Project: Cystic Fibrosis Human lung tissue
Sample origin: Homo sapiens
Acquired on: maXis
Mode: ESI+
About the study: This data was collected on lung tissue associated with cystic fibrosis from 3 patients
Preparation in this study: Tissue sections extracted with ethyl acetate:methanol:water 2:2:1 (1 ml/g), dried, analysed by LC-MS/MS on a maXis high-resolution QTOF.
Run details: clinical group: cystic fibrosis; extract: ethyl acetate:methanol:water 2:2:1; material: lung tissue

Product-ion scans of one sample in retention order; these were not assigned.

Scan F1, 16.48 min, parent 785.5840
785.584:14 783.567:4 782.561:6 781.551:3 185.075:8 184.074:100 146.981:5 125.000:4

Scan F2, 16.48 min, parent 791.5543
791.545:9 789.558:26 788.562:28 787.597:19 781.554:5 780.549:16 729.479:6 653.549:7 606.547:14 605.545:52 597.481:4 341.302:6 339.289:5 279.269:4 267.265:4 265.248:5 186.074:9 185.076:13 184.072:100 146.981:29 133.101:5 124.998:6

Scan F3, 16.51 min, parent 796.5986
796.590:18 794.599:11 785.577:5 784.579:8 783.573:4 782.563:4 781.559:8 780.549:13 759.561:3 758.567:11 654.554:5 653.543:6 623.499:3 607.552:7 606.555:11 605.546:26 597.486:6 575.503:4 195.002:8 185.074:6 184.073:100 146.983:16

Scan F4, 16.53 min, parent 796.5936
796.592:12 794.590:10 793.585:6 792.567:6 784.582:6 782.558:7 781.554:10 780.548:17 760.587:3 758.562:6 728.521:4 654.560:4 653.550:9 607.558:5 606.552:9 605.547:25 597.488:4 339.289:5 195.001:10 185.075:8 184.073:100 146.981:19

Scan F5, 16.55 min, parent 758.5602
758.560:74 185.073:16 184.072:100 124.998:8

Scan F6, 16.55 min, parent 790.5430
790.545:8 788.540:25 787.585:18 786.581:15 781.543:2 780.535:8 729.469:3 606.542:4 605.540:7 603.523:2 597.471:2 339.281:3 279.263:2 186.074:5 185.073:14 184.070:100 146.979:12 124.997:2

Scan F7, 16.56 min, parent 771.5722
769.568:5 768.563:15 767.565:18 766.560:3 760.560:4 759.561:9 758.555:16 755.533:2 754.522:5 732.538:2 722.474:3 721.463:3 627.522:3 597.474:5 575.497:3 186.073:4 185.074:12 184.070:100 146.978:9

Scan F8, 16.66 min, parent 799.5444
799.544:10 797.590:13 796.577:31 789.554:3 788.554:5 785.566:4 784.571:3 780.544:8 766.572:3 758.562:3 754.529:4 728.507:4 654.553:3 625.527:3 601.523:3 575.504:3 279.267:5 195.002:4 186.075:4 185.073:8 184.072:100 146.981:12

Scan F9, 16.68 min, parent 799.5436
799.544:5 797.591:15 796.588:26 789.547:3 788.563:10 786.572:4 785.586:5 784.585:5 781.565:4 780.552:7 766.554:3 760.566:4 758.564:4 754.534:4 623.502:3 606.548:4 606.492:3 195.002:6 186.078:3 185.075:10 184.072:100 146.980:14

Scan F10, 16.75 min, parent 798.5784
798.582:6 796.588:22 795.606:3 794.600:3 789.564:3 788.558:6 785.587:5 784.588:6 781.559:4 780.550:4 758.567:4 755.504:3 747.486:3 623.495:3 606.557:3 605.549:2 597.486:2 195.002:6 186.078:3 185.075:4 184.073:100 146.982:10

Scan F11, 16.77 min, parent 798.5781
798.573:4 796.588:21 796.508:5 795.585:4 794.596:4 788.555:6 786.595:3 785.591:5 784.581:7 782.542:3 781.563:2 780.547:7 758.561:3 747.493:3 607.564:3 606.549:6 605.548:3 195.004:3 186.081:3 185.077:11 184.073:100 146.981:9

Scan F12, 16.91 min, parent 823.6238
823.623:8 821.540:11 820.607:16 820.510:12 819.579:6 807.567:4 806.566:5 780.544:4 756.544:5 755.531:4 754.527:17 571.468:5 198.973:5 185.076:4 184.073:100 146.982:17 124.996:7

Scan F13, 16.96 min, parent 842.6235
842.617:18 840.583:15 839.550:15 838.525:6 807.558:8 806.573:20 784.585:29 781.543:7 780.546:9 772.500:7 770.503:6 655.549:8 654.553:14 185.075:7 184.073:100 146.982:19

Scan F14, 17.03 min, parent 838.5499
838.552:12 836.674:15 836.566:10 836.514:7 835.609:21 835.535:17 834.593:17 834.520:17 807.560:8 806.560:10 784.572:10 780.556:7 770.530:7 748.487:7 653.544:16 652.605:9 651.520:7 627.534:7 207.994:12 185.076:9 184.074:100 146.982:23

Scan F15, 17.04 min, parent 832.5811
832.575:54 830.561:8 813.496:5 806.560:8 782.562:5 773.509:6 748.493:8 747.491:6 745.475:7 651.532:10 650.519:8 649.511:11 647.502:5 628.529:5 627.533:12 463.223:7 265.255:5 263.233:5 207.995:11 185.075:11 184.072:100 146.982:39

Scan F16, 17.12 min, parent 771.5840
771.573:7 769.582:15 768.582:15 767.598:7 767.585:7 754.527:2 728.528:2 629.539:4 628.538:10 627.536:14 417.229:2 342.310:3 341.305:5 330.280:3 279.268:2 226.952:3 186.080:3 185.079:9 184.073:100 146.983:7 124.998:6

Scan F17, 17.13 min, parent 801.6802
801.682:5 799.532:6 798.613:16 798.591:15 797.595:17 796.502:6 780.531:9 747.497:6 623.495:11 601.516:7 185.076:14 184.073:100 147.985:5 146.980:30 124.998:10

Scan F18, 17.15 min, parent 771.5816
771.581:5 769.594:22 768.583:27 767.564:8 629.538:2 628.534:15 627.534:11 565.514:2 341.303:3 203.170:3 186.075:5 185.074:12 184.072:100 157.106:4 146.981:4 124.999:7 119.086:3 95.084:4
